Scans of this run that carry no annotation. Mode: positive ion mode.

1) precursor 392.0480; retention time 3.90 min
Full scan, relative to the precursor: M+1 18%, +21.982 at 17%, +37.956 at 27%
strong (>30%): 120.0829 184.9482 228.0147 260.0051 287.9955 302.0164 304.0249 320.0307
medium (5-30%): 104.8925 136.0722 149.0207 150.0294 167.0262 167.9374 171.0515 182.0052 188.0613 226.9591 249.1638 274.0052 290.9700 332.0228

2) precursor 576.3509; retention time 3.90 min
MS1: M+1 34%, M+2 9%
strong (>30%): 104.0594 149.0825 166.0885 203.1759 260.1184 302.0042 319.0058 320.0358 373.2029 373.8710 392.1155 392.2380 406.8109 416.2503 446.2269 466.1327 485.0944 516.1166 521.4334 540.1865 558.1714 571.3904

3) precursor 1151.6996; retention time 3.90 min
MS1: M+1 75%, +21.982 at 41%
strong (>30%): 143.8863 166.0813 364.1470 437.0273 456.9243 550.2542 576.1437 643.7333 717.3875 780.6089 782.1056 784.7332 796.5844 803.5887 892.5199 899.4863 988.2543 1030.0034 1030.1748 1043.9421 1045.1277 1067.9541

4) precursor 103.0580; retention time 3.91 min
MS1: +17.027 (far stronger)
strong (>30%): 77.0423
medium (5-30%): 50.0185 51.0244 53.0396 103.0568

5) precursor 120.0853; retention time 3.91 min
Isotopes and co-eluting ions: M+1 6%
strong (>30%): 77.0411 91.0559 103.0568
medium (5-30%): 53.0396 120.0845
weak (<5%): 51.0234 102.0492

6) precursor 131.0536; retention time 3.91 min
strong (>30%): 77.0411 103.0568
medium (5-30%): 51.0234 53.0406 91.0572 105.0452 118.0678 120.0875
weak (<5%): 102.0520

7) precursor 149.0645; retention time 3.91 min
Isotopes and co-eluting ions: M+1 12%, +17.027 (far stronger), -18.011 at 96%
strong (>30%): 65.0407 77.0411 79.0549 103.0568
medium (5-30%): 51.0244 53.0396 91.0572 93.0352 102.0506 104.0579 121.0319

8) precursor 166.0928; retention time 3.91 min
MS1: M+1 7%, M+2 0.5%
strong (>30%): 103.0583 120.0845
medium (5-30%): 77.0411 79.0561 93.0732
weak (<5%): 91.0572

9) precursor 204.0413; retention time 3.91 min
strong (>30%): 56.9663 67.9815 118.0709 190.0264
medium (5-30%): 65.9677 67.0554 71.9533 72.9653 79.9797 82.0021 84.0471 102.9727 103.9576 115.0576 117.0606 131.9643 142.0681 143.0783 144.0870 144.9740 146.0658 158.0311

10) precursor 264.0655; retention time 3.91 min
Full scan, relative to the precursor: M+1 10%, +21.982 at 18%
strong (>30%): 56.9652 67.9827 98.9777 147.0151 176.0427 186.0297 190.0245 204.0382
medium (5-30%): 65.9677 72.9617 81.9995 133.0028 158.0294 160.0498 160.9935 172.0067 174.0291 178.0586
weak (<5%): 83.9788 144.9977 150.0019 205.0130

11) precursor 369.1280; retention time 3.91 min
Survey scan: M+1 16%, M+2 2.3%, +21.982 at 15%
strong (>30%): 204.0403
medium (5-30%): 67.9838 147.0134 176.0427 186.0297
weak (<5%): 120.0845 222.0528 369.1226

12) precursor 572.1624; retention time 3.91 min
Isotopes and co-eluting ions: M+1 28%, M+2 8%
strong (>30%): 572.1633
weak (<5%): 340.2809 388.1018 389.4152 391.1143 406.3518 407.0746 425.0791 480.0868 481.1066 512.1270 570.3797

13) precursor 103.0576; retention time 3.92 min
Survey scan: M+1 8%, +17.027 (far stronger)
strong (>30%): 77.0422
medium (5-30%): 51.0243 53.0406 103.0567

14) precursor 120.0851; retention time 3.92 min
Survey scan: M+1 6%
strong (>30%): 77.0410 103.0567
medium (5-30%): 53.0406 91.0558 120.0828
weak (<5%): 51.0243

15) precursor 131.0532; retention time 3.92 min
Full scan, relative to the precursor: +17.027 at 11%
strong (>30%): 77.0410 103.0582
medium (5-30%): 51.0243 53.0396 65.0395 91.0585 102.0491 105.0465 120.0859
weak (<5%): 93.0731

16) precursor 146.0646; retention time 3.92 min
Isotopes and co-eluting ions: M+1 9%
strong (>30%): 91.0558 118.0662
medium (5-30%): 58.9951 62.9284 65.0383 72.0844 117.0590
weak (<5%): 84.0457 90.0514

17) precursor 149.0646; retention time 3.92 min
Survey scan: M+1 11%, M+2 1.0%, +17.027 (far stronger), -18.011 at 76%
strong (>30%): 65.0383 77.0410 79.0548 91.0585 103.0567
medium (5-30%): 43.0157 51.0233 53.0396 93.0703 105.0465 107.0466 118.0708 121.0333

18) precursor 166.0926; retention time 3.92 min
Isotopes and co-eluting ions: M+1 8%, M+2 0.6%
strong (>30%): 103.0567 120.0890
medium (5-30%): 77.0410 79.0560 91.0571 93.0731

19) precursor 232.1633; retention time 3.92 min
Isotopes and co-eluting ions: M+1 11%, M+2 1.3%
strong (>30%): 85.0316

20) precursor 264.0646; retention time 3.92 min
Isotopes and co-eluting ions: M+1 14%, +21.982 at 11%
strong (>30%): 67.9826 85.0303
medium (5-30%): 56.9662 98.9776 147.0149 160.0497 172.0103 176.0444 186.0333 190.0243 204.0400
weak (<5%): 81.9969 158.0292

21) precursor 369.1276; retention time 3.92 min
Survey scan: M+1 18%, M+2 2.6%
strong (>30%): 204.0400
medium (5-30%): 56.9652 67.9826 147.0149 160.0461 176.0426 186.0276 222.0505 369.1276
weak (<5%): 120.0828

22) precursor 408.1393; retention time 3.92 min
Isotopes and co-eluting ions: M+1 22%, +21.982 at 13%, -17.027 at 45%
strong (>30%): 243.0544
medium (5-30%): 204.0400 261.0620

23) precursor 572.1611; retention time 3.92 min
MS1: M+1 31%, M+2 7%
strong (>30%): 572.1594
medium (5-30%): 243.0544
weak (<5%): 171.0090 184.0032 186.0314 188.0842 197.0546 200.9463 204.0400 213.0341 213.9952 214.2009 261.0665 363.1202 388.0876 408.1523 465.0830 470.1551 480.0956 481.0907 513.0875 554.0580

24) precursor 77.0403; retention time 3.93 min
strong (>30%): 49.0098 50.0174 51.0273 52.9505 53.2178 53.7512 54.0432 54.9020 55.1115 56.9981 58.5674 58.7320 59.3021 61.5458 62.4366 65.7566 66.6371 67.0081 67.3756 68.2238 69.6427 70.9660

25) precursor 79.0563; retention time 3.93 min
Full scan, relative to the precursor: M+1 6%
strong (>30%): 51.0263 53.0385 77.0422
medium (5-30%): 40.0064 42.4809 43.2631 46.0053 46.9934 49.0088 49.9022 50.0194 51.9025 52.0190 54.0453 57.3126 57.5980 58.6007 58.7019 58.8926 61.1672 61.3310 79.0560

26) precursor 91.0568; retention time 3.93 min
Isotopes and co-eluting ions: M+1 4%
strong (>30%): 65.0406 91.0571
medium (5-30%): 41.0406 42.9890 44.0337 44.9580 45.9910 48.9399 50.0174 51.0243 51.9501 52.9270 62.0186 62.9161 63.0254 63.9515 69.0750 75.0276 77.0410 77.9330 78.0447 79.1110

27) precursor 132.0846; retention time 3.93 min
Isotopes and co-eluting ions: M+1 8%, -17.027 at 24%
strong (>30%): 117.0620
medium (5-30%): 62.9317 77.0385 92.0509 93.0609 103.0539 104.0664 115.0560 130.0676 132.0836
weak (<5%): 44.0505 53.0416 54.0370 65.0372 66.0441 69.0668 78.0447 89.0354 90.0501 91.0598 105.0710

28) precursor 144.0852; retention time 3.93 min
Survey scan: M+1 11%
strong (>30%): 91.0545 115.0590 117.0605 144.0851
medium (5-30%): 43.0434 43.9592 51.0173 53.0396 54.0318 58.9822 65.0451 75.9507 77.0398 84.0856 89.0434 102.0463 102.9711 116.0515 118.0754 127.0559 128.0495 142.0646

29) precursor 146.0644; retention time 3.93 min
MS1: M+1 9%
strong (>30%): 91.0545 118.0662
medium (5-30%): 58.9973 65.0406 72.0820 117.0605

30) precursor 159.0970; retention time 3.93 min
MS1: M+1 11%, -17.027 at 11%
strong (>30%): 115.0590 117.0605 130.0692 132.0836
medium (5-30%): 98.9776 105.0710 116.0530 118.0677 142.0679 159.0963
weak (<5%): 91.0585

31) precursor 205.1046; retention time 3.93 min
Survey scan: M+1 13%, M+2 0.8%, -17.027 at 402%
strong (>30%): 118.0692 146.0656
medium (5-30%): 115.0575 130.0708 132.0853 142.0696 143.0781 144.0851 159.0963 170.0675
weak (<5%): 91.0571 117.0666

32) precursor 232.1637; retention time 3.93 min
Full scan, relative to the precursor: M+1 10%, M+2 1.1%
strong (>30%): 85.0316

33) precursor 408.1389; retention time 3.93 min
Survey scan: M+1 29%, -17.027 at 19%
strong (>30%): 85.0316 243.0522
medium (5-30%): 204.0400

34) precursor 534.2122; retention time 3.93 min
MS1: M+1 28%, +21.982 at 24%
strong (>30%): 369.1249
medium (5-30%): 204.0360 243.0522 408.1353

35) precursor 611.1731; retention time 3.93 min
strong (>30%): 611.1759
medium (5-30%): 369.1195
weak (<5%): 52.9557 148.0631 166.0902 176.2141 204.0400 205.1034 222.0505 250.0673 281.0684 282.0565 354.0218 355.0855 356.0820 372.0875 416.0492 427.1064 446.0899 528.6301 572.1763 593.1674

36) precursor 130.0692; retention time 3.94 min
strong (>30%): 44.0514 70.0667 71.0548 77.0410 103.0582 128.0670
medium (5-30%): 41.0415 43.0332 46.0320 51.0293 53.9719 56.0440 57.0734 57.9880 60.0555 67.0564 68.0591 72.0772 74.0618 82.0516 84.0805 102.0477

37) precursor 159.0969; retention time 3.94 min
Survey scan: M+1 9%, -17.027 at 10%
strong (>30%): 115.0560 117.0620 130.0692 132.0836 142.0713
medium (5-30%): 98.9762 105.0724 116.0530 140.0516 143.0781 159.0963
weak (<5%): 54.9864

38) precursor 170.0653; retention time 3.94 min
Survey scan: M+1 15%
strong (>30%): 115.0560
medium (5-30%): 56.9652 77.0361 98.9762 103.0567 116.0530 117.0635 118.0692 130.0708 132.0885 142.0696 143.0680

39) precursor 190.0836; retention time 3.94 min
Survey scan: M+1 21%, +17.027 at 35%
strong (>30%): 118.0647 119.0716 120.0736 143.0764 144.0868 145.0872 147.0661 148.0699
medium (5-30%): 62.0607 62.9830 70.0679 78.0049 81.0629 84.0470 89.0381 91.0558 92.0603 102.0562 115.0560 117.0666 146.0928 170.0657

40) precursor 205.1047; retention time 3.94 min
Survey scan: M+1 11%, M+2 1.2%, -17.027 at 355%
strong (>30%): 118.0692 146.0656
medium (5-30%): 115.0575 132.0852 142.0696 143.0781 144.0851 170.0657
weak (<5%): 91.0571 130.0692 159.0981

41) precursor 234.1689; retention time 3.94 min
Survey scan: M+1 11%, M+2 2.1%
strong (>30%): 85.0303 86.0337 87.0351 118.0677 146.0673
medium (5-30%): 60.0817 115.0575 130.0660 132.0869 142.0696 143.0764 144.0885 159.0963 170.0694
weak (<5%): 117.0590 188.0765

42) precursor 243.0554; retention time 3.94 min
strong (>30%): 81.9994 85.0303 87.0364 156.0163
medium (5-30%): 56.9684 65.9665 67.9814 71.0512 71.9532 72.9605 76.9300 86.0363 98.9818 100.9786 102.9697 170.0291 173.0828 174.0252 191.1612 197.0448 225.0342 229.0257

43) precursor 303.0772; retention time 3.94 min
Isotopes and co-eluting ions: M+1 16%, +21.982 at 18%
strong (>30%): 156.0163 243.0522
medium (5-30%): 81.9982 98.9762 171.0090 174.0271 184.0108 186.0276 195.0279 197.0468 199.0621 200.0111 204.0400 213.0424 229.0364 261.0688
weak (<5%): 56.9662 67.9837 147.0115 160.0425 170.0345 225.0468

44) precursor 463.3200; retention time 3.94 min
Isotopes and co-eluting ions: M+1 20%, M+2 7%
strong (>30%): 232.1629
medium (5-30%): 85.0303 173.0865

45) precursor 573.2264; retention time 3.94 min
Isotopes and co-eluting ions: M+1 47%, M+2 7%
strong (>30%): 232.1629 408.1410
medium (5-30%): 243.0500
weak (<5%): 391.1111

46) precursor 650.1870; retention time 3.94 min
strong (>30%): 650.1884
medium (5-30%): 243.0522 408.1410 419.2228 466.1353 485.0970 573.1650
weak (<5%): 144.8216 188.0746 234.2102 249.0594 261.0597 342.1679 446.0692 482.3492 548.1228 567.6436 568.1560 572.6604 590.1250 611.1550 648.1939

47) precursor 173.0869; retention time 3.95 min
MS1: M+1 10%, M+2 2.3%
strong (>30%): 85.0316
medium (5-30%): 43.0102 44.9665 45.9548 47.9744 54.0701 55.9357 56.9153 57.0341 59.9304 64.9364 71.0524 72.0832 72.8801 73.0649 80.9491 83.0015 84.0083 117.0620 142.8445 147.0609 165.1208

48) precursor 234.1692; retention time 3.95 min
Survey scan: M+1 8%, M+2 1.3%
strong (>30%): 85.0303 86.0337 87.0364
medium (5-30%): 60.0828

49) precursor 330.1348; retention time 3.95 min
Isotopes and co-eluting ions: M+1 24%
strong (>30%): 98.9762 183.0037
medium (5-30%): 85.0316 86.0350 87.0325 120.0859 229.0470
weak (<5%): 116.9921 127.0179 188.0591 228.0888

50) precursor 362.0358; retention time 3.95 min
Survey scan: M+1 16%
strong (>30%): 214.9605 269.9721 270.9775 362.0364
medium (5-30%): 67.9780 81.0300 98.9776 120.0874 132.1046 133.8208 144.0851 146.9894 159.0059 172.9405 183.0094 186.0237 188.0514 197.0389 243.0544 244.0589 260.9734 303.0134

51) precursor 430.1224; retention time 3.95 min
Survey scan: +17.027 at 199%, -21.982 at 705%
strong (>30%): 204.0400 205.0450 370.1328
medium (5-30%): 54.9604 120.0797 129.0550 133.1048 141.1631 158.0840 159.0945 170.1647 175.0241 214.9646 244.0304 265.0394 283.0605 300.0508 338.0547 339.0684 352.1125 369.1276 371.0309

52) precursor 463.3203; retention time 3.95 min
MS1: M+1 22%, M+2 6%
strong (>30%): 232.1629
medium (5-30%): 85.0303
weak (<5%): 173.0865

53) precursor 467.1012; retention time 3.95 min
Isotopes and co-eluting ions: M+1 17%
strong (>30%): 232.1629
medium (5-30%): 173.0865 467.0946
weak (<5%): 85.0290 376.0396

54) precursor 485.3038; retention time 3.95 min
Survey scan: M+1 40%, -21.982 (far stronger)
strong (>30%): 195.0691 254.1441
medium (5-30%): 119.8765 205.1034 219.1595 234.1715 259.9754 264.0313 305.0866 320.0355 324.9366 325.7452 326.0319 327.0757 333.9844 338.0702 369.1357 376.0586 409.1296 425.0265 467.1128 482.0591

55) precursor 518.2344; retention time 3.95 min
strong (>30%): 353.1497
medium (5-30%): 195.0671 254.1530 335.1437 371.1663

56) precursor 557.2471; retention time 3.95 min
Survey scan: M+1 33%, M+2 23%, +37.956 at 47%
strong (>30%): 392.1680
medium (5-30%): 188.0611 353.1576 375.1353 410.1792 497.1154 539.0173

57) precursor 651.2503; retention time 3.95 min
strong (>30%): 447.1651
medium (5-30%): 232.1629 316.0704 392.1597 402.1300 430.1237 628.9002
weak (<5%): 210.0478 243.0566 260.8213 292.0807 297.1730 353.1312 375.1271 396.3817 420.2277 448.0095 466.1413 467.1219 486.1004 549.1367 549.6077

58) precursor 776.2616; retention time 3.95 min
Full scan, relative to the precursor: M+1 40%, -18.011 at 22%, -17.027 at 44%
strong (>30%): 611.1724
medium (5-30%): 210.0600 243.0500 297.3135 314.1071 402.1328 447.1562 461.4652 482.3245 545.3231 572.1628 651.1850 659.8061 694.1536 716.0850 754.1553 759.1112
weak (<5%): 571.0439 571.4940 574.5655 575.5496 575.7182

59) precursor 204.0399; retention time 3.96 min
strong (>30%): 56.9641 58.9800 65.9642 67.9861 82.0020 84.0470 98.0654 102.9712 103.9633 130.0660 131.9674 138.0629 144.0700 144.9756 158.0310 190.0282
medium (5-30%): 55.9830 69.0377 70.0679 79.9885 84.9630 96.0495

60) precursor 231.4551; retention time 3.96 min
strong (>30%): 85.0316

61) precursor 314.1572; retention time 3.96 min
strong (>30%): 85.0316
medium (5-30%): 139.0340 143.0244 167.0261

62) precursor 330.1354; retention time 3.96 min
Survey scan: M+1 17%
strong (>30%): 98.9776 183.0037
medium (5-30%): 127.0116 159.0042 188.0650 198.9591 207.0563 217.1274 229.0492 271.0655

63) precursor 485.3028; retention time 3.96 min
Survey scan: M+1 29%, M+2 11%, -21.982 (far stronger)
strong (>30%): 195.0692 254.1486
medium (5-30%): 98.9776 107.0117

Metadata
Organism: Homo sapiens
MS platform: ABI Sciex 6600 TripleTOF
Study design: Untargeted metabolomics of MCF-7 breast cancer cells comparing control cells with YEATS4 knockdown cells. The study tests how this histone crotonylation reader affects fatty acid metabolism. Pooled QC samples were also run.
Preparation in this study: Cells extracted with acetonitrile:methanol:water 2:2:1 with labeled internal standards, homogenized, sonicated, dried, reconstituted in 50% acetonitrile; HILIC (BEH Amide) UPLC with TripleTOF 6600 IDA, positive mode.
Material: breast cancer cells
Genotype: YEATS5 knockdown
Strain: MCF-7
Sample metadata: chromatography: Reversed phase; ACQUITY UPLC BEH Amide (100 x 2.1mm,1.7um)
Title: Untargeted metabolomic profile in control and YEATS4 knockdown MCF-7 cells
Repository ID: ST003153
